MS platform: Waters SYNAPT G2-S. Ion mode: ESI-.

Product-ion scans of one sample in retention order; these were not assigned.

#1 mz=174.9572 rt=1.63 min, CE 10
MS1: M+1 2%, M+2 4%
BEGIN PEAKS
{130.9652, 999}
{109.9492, 593}
{89.7473, 495}
{75.8930, 468}
END PEAKS

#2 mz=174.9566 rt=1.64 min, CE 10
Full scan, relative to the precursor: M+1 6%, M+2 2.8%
BEGIN PEAKS
{126.1997, 999}
{92.9136, 972}
{67.8539, 876}
{123.7937, 465}
END PEAKS

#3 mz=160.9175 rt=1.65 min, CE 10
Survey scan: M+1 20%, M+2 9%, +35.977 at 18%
BEGIN PEAKS
{160.8938, 999}
END PEAKS

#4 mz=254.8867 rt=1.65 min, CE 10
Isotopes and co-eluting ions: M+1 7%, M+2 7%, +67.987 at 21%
BEGIN PEAKS
{154.9077, 999}
{236.8722, 247}
{208.8309, 200}
{195.9165, 176}
END PEAKS

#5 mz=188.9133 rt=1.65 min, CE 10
BEGIN PEAKS
{107.0379, 999}
{144.9250, 999}
{146.8976, 729}
{148.8983, 702}
END PEAKS

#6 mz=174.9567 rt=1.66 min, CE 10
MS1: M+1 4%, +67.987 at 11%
BEGIN PEAKS
{57.9151, 999}
{149.9877, 580}
{86.9780, 322}
{168.9104, 204}
END PEAKS

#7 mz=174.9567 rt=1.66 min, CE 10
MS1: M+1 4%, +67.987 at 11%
BEGIN PEAKS
{130.9640, 999}
END PEAKS

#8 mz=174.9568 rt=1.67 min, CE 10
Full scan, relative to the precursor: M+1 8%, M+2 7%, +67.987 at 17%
BEGIN PEAKS
{87.8856, 999}
{107.3610, 999}
{57.2896, 856}
{130.9670, 642}
{56.3990, 535}
{166.0988, 303}
{162.2242, 268}
END PEAKS

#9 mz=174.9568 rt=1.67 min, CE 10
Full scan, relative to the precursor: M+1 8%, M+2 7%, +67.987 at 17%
BEGIN PEAKS
{102.9731, 999}
{174.9555, 576}
{146.9638, 489}
{174.9600, 444}
END PEAKS

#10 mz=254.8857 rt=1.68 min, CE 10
BEGIN PEAKS
{136.9497, 999}
{210.9509, 735}
{120.9515, 434}
{225.1452, 358}
{131.8984, 339}
{191.8712, 321}
END PEAKS

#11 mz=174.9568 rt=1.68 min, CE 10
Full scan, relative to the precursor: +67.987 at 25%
BEGIN PEAKS
{159.8952, 999}
{66.0509, 473}
{157.8713, 421}
END PEAKS

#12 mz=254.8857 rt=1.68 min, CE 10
BEGIN PEAKS
{120.9524, 999}
{182.9021, 694}
{96.9714, 666}
{213.0963, 389}
{239.9213, 291}
END PEAKS

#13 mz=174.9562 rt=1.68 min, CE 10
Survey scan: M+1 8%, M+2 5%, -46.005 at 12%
BEGIN PEAKS
{146.4156, 999}
{118.6058, 981}
{132.9601, 789}
{113.4907, 719}
{59.9257, 614}
{107.2431, 614}
{166.5188, 561}
{115.4248, 326}
{102.0005, 315}
END PEAKS

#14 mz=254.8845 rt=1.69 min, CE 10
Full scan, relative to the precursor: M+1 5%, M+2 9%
BEGIN PEAKS
{144.9272, 999}
{149.9101, 738}
{87.9268, 666}
{131.9167, 619}
END PEAKS

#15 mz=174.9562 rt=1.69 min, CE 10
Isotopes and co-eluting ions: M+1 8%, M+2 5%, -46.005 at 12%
BEGIN PEAKS
{106.6395, 999}
END PEAKS

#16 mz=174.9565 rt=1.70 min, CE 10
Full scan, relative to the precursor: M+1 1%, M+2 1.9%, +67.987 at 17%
BEGIN PEAKS
{122.9366, 999}
{165.1693, 794}
{98.1160, 410}
{107.9203, 320}
{53.9415, 205}
{67.9618, 192}
END PEAKS

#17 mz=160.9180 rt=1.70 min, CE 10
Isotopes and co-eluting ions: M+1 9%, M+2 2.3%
BEGIN PEAKS
{150.0620, 999}
{73.0028, 980}
{107.1224, 980}
{104.9542, 653}
{137.8814, 557}
END PEAKS

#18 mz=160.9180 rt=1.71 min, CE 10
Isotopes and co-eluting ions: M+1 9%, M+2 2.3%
BEGIN PEAKS
{146.9010, 999}
END PEAKS

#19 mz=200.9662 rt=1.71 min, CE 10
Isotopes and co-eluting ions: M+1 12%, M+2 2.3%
BEGIN PEAKS
{139.9554, 999}
{135.9145, 962}
{51.9301, 771}
{55.9479, 733}
{92.8674, 703}
END PEAKS

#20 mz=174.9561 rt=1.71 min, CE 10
BEGIN PEAKS
{174.9589, 999}
END PEAKS

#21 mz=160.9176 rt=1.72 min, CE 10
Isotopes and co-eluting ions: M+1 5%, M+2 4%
BEGIN PEAKS
{73.3132, 999}
{125.6859, 784}
{82.5657, 692}
{109.2073, 666}
{147.0120, 575}
{125.2015, 454}
END PEAKS

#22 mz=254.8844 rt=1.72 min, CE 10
BEGIN PEAKS
{237.9041, 999}
{165.9004, 828}
{211.8935, 804}
{217.8763, 585}
{172.9191, 463}
{71.9314, 366}
END PEAKS

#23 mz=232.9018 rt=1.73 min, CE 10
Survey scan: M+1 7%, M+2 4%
BEGIN PEAKS
{126.0340, 999}
{160.9182, 818}
{222.8962, 605}
{134.8246, 212}
END PEAKS

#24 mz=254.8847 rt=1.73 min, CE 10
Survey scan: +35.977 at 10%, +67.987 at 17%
BEGIN PEAKS
{145.9061, 999}
{168.0315, 745}
{219.9830, 672}
{210.9456, 272}
END PEAKS

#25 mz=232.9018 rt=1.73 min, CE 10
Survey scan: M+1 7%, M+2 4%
BEGIN PEAKS
{160.9198, 999}
{139.9322, 450}
{216.8605, 325}
{218.8596, 275}
{166.8683, 250}
END PEAKS

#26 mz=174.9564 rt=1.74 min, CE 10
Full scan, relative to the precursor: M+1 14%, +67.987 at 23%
BEGIN PEAKS
{111.8661, 999}
{159.9739, 805}
{84.9283, 611}
{77.8907, 527}
END PEAKS

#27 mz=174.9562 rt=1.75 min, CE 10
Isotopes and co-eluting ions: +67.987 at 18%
BEGIN PEAKS
{98.2670, 999}
{53.5721, 839}
{52.4045, 519}
{131.8386, 481}
{132.7676, 444}
{111.4760, 405}
{66.5041, 234}
{153.0517, 234}
END PEAKS

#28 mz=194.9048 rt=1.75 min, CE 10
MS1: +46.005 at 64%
BEGIN PEAKS
{152.8912, 999}
{131.8975, 832}
{152.8982, 704}
{151.8823, 496}
END PEAKS

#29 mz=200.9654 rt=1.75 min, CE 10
BEGIN PEAKS
{156.9224, 999}
END PEAKS

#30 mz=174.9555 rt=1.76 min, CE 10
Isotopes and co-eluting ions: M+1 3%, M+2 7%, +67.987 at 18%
BEGIN PEAKS
{86.9767, 999}
{106.9678, 732}
{146.9599, 451}
{87.9177, 411}
{131.0341, 331}
{174.9561, 170}
END PEAKS
